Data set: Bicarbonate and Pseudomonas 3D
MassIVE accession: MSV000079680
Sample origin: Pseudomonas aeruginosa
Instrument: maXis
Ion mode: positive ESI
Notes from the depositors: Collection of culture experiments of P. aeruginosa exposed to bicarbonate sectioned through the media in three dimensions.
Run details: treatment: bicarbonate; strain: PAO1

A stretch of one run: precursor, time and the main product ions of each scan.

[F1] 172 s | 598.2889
143.1194 / 137
171.0807 / 146
175.1212 / 131
278.1298 / 118
339.1751 / 133
341.1863 / 118
380.1815 / 227
403.1529 / 114
413.2152 / 121
428.2000 / 395
428.7006 / 297
429.7145 / 114
468.1066 / 129
470.2602 / 141
472.2227 / 116
492.7383 / 121
513.2382 / 1000
513.6855 / 129
513.7447 / 372
514.2308 / 127
530.0825 / 127
589.7779 / 119

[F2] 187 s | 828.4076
200.1546 / 120
210.1269 / 117
213.0842 / 117
242.1478 / 177
258.1062 / 115
301.0457 / 145
329.1860 / 147
341.1463 / 138
341.2213 / 352
359.1557 / 175
470.1914 / 154
471.1787 / 177
488.1990 / 1000
489.1983 / 343
490.2040 / 205
537.2960 / 120
586.2298 / 124
587.2700 / 191
681.3589 / 184
698.9976 / 143
708.0131 / 115
828.4106 / 232

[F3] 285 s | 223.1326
52.0781 / 59
91.0554 / 64
93.0895 / 46
99.0191 / 46
102.0358 / 51
128.0459 / 96
129.0447 / 60
130.0466 / 48
152.0492 / 506
163.1183 / 37
165.9536 / 42
170.0591 / 76
171.0560 / 127
172.9682 / 50
179.0616 / 1000
180.0597 / 192
181.0764 / 41
191.1469 / 51
195.0637 / 50
197.0757 / 95
198.0708 / 54
207.0602 / 172

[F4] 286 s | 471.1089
110.0655 / 89
114.0996 / 72
151.1063 / 115
171.0652 / 89
191.1800 / 115
203.1044 / 85
207.0755 / 129
218.1141 / 89
223.1273 / 83
237.0864 / 83
247.0468 / 1000
248.0502 / 87
265.0603 / 70
282.1322 / 72
298.0531 / 72
306.9343 / 74
311.8326 / 83
320.9723 / 85
330.9849 / 81
333.0313 / 78
337.0152 / 76
410.2000 / 74

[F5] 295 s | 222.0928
101.0369 / 64
102.0324 / 67
112.9896 / 62
120.0454 / 91
125.0402 / 77
128.0538 / 106
129.0476 / 96
130.0375 / 55
148.0915 / 66
152.0517 / 287
153.0443 / 172
170.0630 / 96
171.0570 / 80
172.9552 / 55
179.0601 / 1000
179.1610 / 71
180.0519 / 95
181.0684 / 56
194.9111 / 52
197.0704 / 123
207.0548 / 135
208.0749 / 75

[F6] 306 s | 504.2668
171.1223 / 67
211.0993 / 89
224.0278 / 67
235.1408 / 69
246.1421 / 72
251.1193 / 83
262.1428 / 67
284.1189 / 71
303.0809 / 62
303.2263 / 62
327.0584 / 68
355.1854 / 67
362.2821 / 72
396.8479 / 72
406.2440 / 61
411.2111 / 69
426.2481 / 79
439.2108 / 62
457.2894 / 86
486.2652 / 71
487.2417 / 62
504.2629 / 1000

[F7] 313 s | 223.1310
75.0260 / 110
93.0704 / 120
102.0304 / 107
124.0381 / 114
124.0912 / 120
128.0415 / 114
129.0421 / 88
129.0715 / 187
130.0402 / 110
146.0589 / 139
149.0195 / 112
149.0972 / 97
152.0519 / 187
153.0448 / 242
163.0930 / 112
170.0574 / 211
171.0548 / 107
179.0605 / 1000
180.0622 / 213
187.0714 / 90
207.0527 / 105
208.0549 / 101

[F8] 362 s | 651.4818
222.9167 / 47
288.9846 / 33
319.2214 / 121
321.2111 / 33
335.0973 / 33
335.1579 / 32
337.2363 / 1000
337.3001 / 68
338.2390 / 279
339.0751 / 32
339.2490 / 48
352.2088 / 54
353.2078 / 37
389.1053 / 35
389.2190 / 43
403.6524 / 35
411.2033 / 39
419.1254 / 35
472.0419 / 39
483.7656 / 33
507.1161 / 32
524.3961 / 39

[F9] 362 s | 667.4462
95.0988 / 125
156.0651 / 132
169.0486 / 136
262.0722 / 136
273.2751 / 166
286.2507 / 136
335.1985 / 348
336.1985 / 146
352.2093 / 1000
353.1998 / 495
353.2387 / 157
354.1076 / 132
359.2167 / 130
371.2057 / 142
378.1499 / 151
388.0082 / 132
413.1646 / 157
569.2512 / 166
597.4207 / 153
631.4183 / 318
631.9642 / 146
632.4405 / 163

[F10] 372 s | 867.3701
164.9132 / 69
227.1748 / 66
378.3045 / 68
384.9446 / 80
430.7540 / 69
437.1929 / 152
438.1929 / 92
453.1657 / 1000
454.1689 / 230
454.2344 / 61
456.4952 / 59
460.2786 / 64
492.1389 / 59
504.9029 / 79
525.0427 / 60
532.4151 / 61
570.0340 / 61
575.0518 / 63
608.3337 / 87
707.7660 / 65
743.0062 / 86
829.3163 / 69

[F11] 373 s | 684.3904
119.0855 / 78
164.9287 / 70
171.1383 / 91
180.1418 / 70
187.0772 / 104
252.9438 / 91
270.1875 / 1000
271.1927 / 163
272.2016 / 910
273.2039 / 147
278.8868 / 84
292.8841 / 78
336.8882 / 71
366.2245 / 76
367.0618 / 73
369.3007 / 74
422.9763 / 96
437.0689 / 91
437.1951 / 106
510.8839 / 91
511.7064 / 93
592.7374 / 86

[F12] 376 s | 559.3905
143.1625 / 49
159.0643 / 51
160.0737 / 93
162.0566 / 45
266.2885 / 43
270.1858 / 262
271.1912 / 44
272.2018 / 854
273.2039 / 231
274.2058 / 50
286.1830 / 53
288.1975 / 1000
289.1991 / 317
291.1967 / 43
295.1914 / 42
299.1577 / 46
310.1819 / 45
322.2381 / 54
341.1114 / 42
351.1590 / 42
443.2448 / 48
506.2306 / 49

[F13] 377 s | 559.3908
117.8997 / 57
139.0751 / 62
159.0696 / 54
162.0566 / 71
165.8847 / 54
191.1060 / 65
260.1652 / 81
269.0268 / 59
270.1848 / 323
272.2017 / 1000
272.2441 / 67
273.2089 / 125
274.2108 / 90
284.7295 / 60
288.1609 / 82
288.1970 / 807
289.2018 / 283
290.1982 / 99
291.0057 / 56
317.1664 / 55
322.1525 / 61
344.1174 / 62

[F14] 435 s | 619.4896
184.0800 / 50
224.0525 / 47
253.1656 / 50
275.2017 / 51
288.1921 / 53
303.1721 / 51
303.2351 / 51
319.1965 / 62
319.2260 / 180
320.2281 / 57
321.1432 / 62
321.2423 / 1000
321.2981 / 52
322.2448 / 143
323.1445 / 51
323.1830 / 50
324.1830 / 53
324.2081 / 54
337.2083 / 57
359.2518 / 54
377.1506 / 54
540.0023 / 48

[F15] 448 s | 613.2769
133.0650 / 135
155.9010 / 170
208.1463 / 137
217.0728 / 177
301.1393 / 467
301.1768 / 137
302.1364 / 181
313.1463 / 137
321.2212 / 124
323.2503 / 122
332.2318 / 124
333.2435 / 215
334.2415 / 210
335.1264 / 1000
336.2236 / 144
338.1360 / 139
339.1455 / 126
343.1879 / 133
382.1332 / 137
385.1778 / 135
413.1194 / 126
588.3060 / 159

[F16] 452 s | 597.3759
301.1419 / 209
302.1393 / 58
317.2135 / 31
319.1684 / 32
319.2241 / 1000
320.2270 / 191
321.2058 / 46
321.2363 / 57
595.3826 / 51

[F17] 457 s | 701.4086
124.9984 / 136
176.8298 / 150
184.0742 / 237
206.1124 / 141
220.1206 / 172
221.1895 / 128
232.9663 / 148
239.1613 / 195
262.8995 / 123
270.0868 / 139
282.0953 / 150
351.0949 / 125
357.1809 / 152
361.2044 / 132
363.2056 / 130
387.1741 / 139
409.2972 / 150
410.3003 / 121
522.0628 / 121
548.6813 / 154
556.3439 / 150
701.4116 / 1000

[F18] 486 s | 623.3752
99.0408 / 130
111.1190 / 141
116.0784 / 139
158.9162 / 141
171.1353 / 139
285.1115 / 125
294.1400 / 128
298.1422 / 134
300.2911 / 134
301.1771 / 136
305.2683 / 128
314.2133 / 147
319.2331 / 125
321.1986 / 177
321.2354 / 134
327.2309 / 151
335.2621 / 128
337.2279 / 372
353.2138 / 143
385.2172 / 143
620.4451 / 262
623.3745 / 1000

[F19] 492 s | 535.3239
132.0972 / 125
149.0172 / 113
153.1241 / 182
171.1459 / 113
173.0809 / 133
194.0464 / 109
207.1071 / 113
226.0976 / 109
232.1301 / 133
252.2738 / 129
260.2156 / 107
264.2695 / 343
282.2801 / 135
283.2922 / 154
297.1926 / 131
322.2487 / 176
427.3039 / 127
449.2071 / 115
476.3142 / 121
533.3283 / 115
533.3806 / 166
535.3257 / 1000

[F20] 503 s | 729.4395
85.0308 / 72
153.0549 / 63
181.1539 / 62
184.0727 / 138
189.0776 / 72
199.1698 / 74
217.1842 / 105
260.1318 / 62
309.2087 / 70
315.1076 / 218
316.1027 / 86
321.2534 / 59
393.2623 / 62
405.2787 / 63
437.3212 / 389
438.3333 / 184
439.3190 / 85
531.2837 / 216
583.3780 / 152
584.3810 / 90
727.1018 / 68
729.4382 / 1000

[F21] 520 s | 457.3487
93.0683 / 130
109.0978 / 101
135.1136 / 156
153.0155 / 101
155.1053 / 125
159.1140 / 215
183.1739 / 108
187.1065 / 145
190.1751 / 134
210.0261 / 103
219.1777 / 125
227.1414 / 99
238.1064 / 143
253.0472 / 121
274.2250 / 138
275.0980 / 116
278.1793 / 211
315.2603 / 103
354.1592 / 108
361.2683 / 123
401.3425 / 105
457.3491 / 1000

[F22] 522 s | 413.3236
81.0704 / 169
95.0870 / 196
97.0627 / 141
97.1018 / 121
125.0673 / 111
136.0812 / 115
149.1339 / 139
153.0525 / 137
177.1630 / 115
188.9847 / 121
218.0170 / 125
223.1390 / 143
290.1546 / 109
309.2892 / 125
311.2149 / 109
319.1975 / 111
339.2666 / 111
377.3033 / 117
399.8231 / 123
411.2391 / 143
411.2810 / 141
413.3255 / 1000

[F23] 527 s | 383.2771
95.0501 / 379
101.0718 / 385
123.1186 / 322
159.0705 / 936
172.0790 / 1000
173.0756 / 356
184.0709 / 322
186.0882 / 735
196.0753 / 339
198.1405 / 345
214.1208 / 523
228.1347 / 322
283.2715 / 362
284.1989 / 529
289.0212 / 362
297.2192 / 351
298.2195 / 396
312.2277 / 351
320.0145 / 396
324.3201 / 609
380.3028 / 391
383.2758 / 816

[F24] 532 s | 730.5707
97.0962 / 139
133.0872 / 253
139.1479 / 139
174.1077 / 160
175.0979 / 137
184.0761 / 1000
184.1066 / 189
185.0707 / 135
205.1040 / 167
253.1050 / 158
256.8886 / 137
265.1738 / 178
394.7567 / 139
411.3248 / 144
420.3191 / 135
443.2613 / 135
455.2862 / 187
479.0952 / 155
503.2968 / 160
591.5344 / 176
728.4070 / 137
730.5659 / 276

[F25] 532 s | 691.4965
224.0215 / 117
246.1364 / 115
249.1424 / 115
321.2368 / 166
331.1447 / 119
335.2185 / 249
337.2377 / 117
350.2667 / 129
357.2421 / 166
361.2658 / 158
364.2908 / 131
375.2888 / 250
377.3029 / 178
407.1870 / 115
407.3235 / 117
412.2889 / 135
417.2954 / 131
419.3131 / 125
422.3347 / 129
460.1299 / 127
689.3427 / 119
691.5013 / 1000

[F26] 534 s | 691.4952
47.9969 / 94
121.0280 / 115
174.1100 / 91
189.0559 / 102
247.1161 / 94
249.1670 / 97
285.8908 / 114
321.2394 / 164
325.1381 / 100
338.2827 / 90
357.2413 / 108
363.1604 / 90
369.3191 / 94
376.2841 / 102
377.2675 / 205
378.2656 / 126
383.2808 / 102
405.2939 / 96
432.0914 / 118
449.3373 / 126
549.5016 / 91
691.4990 / 1000

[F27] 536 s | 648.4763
115.0421 / 272
188.1140 / 264
213.1142 / 240
265.1475 / 272
279.2116 / 252
279.2348 / 228
281.2413 / 224
307.1765 / 248
307.2372 / 211
323.1410 / 252
334.2748 / 215
335.1202 / 240
347.2519 / 390
351.2506 / 439
363.2572 / 272
377.2995 / 215
401.2951 / 236
419.2755 / 240
493.2635 / 220
495.8450 / 224
645.5385 / 248
648.4717 / 1000

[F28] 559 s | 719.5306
109.1046 / 81
144.1654 / 73
184.0743 / 1000
185.0731 / 71
222.1427 / 85
237.2212 / 98
239.2387 / 131
321.2297 / 74
377.3037 / 85
395.3922 / 83
411.2274 / 71
421.2955 / 73
437.3675 / 71
438.2992 / 73
445.3015 / 71
575.5032 / 132
577.5216 / 199
579.5431 / 73
593.5692 / 81
618.6925 / 71
643.2472 / 71
719.5283 / 238

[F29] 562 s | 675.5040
104.1092 / 208
117.0961 / 151
209.0628 / 144
258.2891 / 144
265.1708 / 141
277.0707 / 146
278.1802 / 149
279.2421 / 153
319.1592 / 139
347.2905 / 153
351.2635 / 141
362.2223 / 167
379.2296 / 160
381.2956 / 179
385.2649 / 167
389.2960 / 167
397.1537 / 158
419.2561 / 172
433.2375 / 139
536.3398 / 149
672.2123 / 163
675.5032 / 1000

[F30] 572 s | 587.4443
119.1002 / 120
176.1165 / 108
262.2451 / 116
265.1179 / 102
289.1189 / 104
301.1419 / 108
305.1947 / 124
311.2634 / 106
324.2490 / 126
347.2574 / 102
363.2201 / 106
363.2859 / 148
365.2231 / 114
373.2402 / 130
400.3551 / 114
473.0818 / 120
473.3326 / 130
494.3668 / 104
550.2413 / 112
579.4341 / 166
584.4305 / 106
587.4443 / 1000
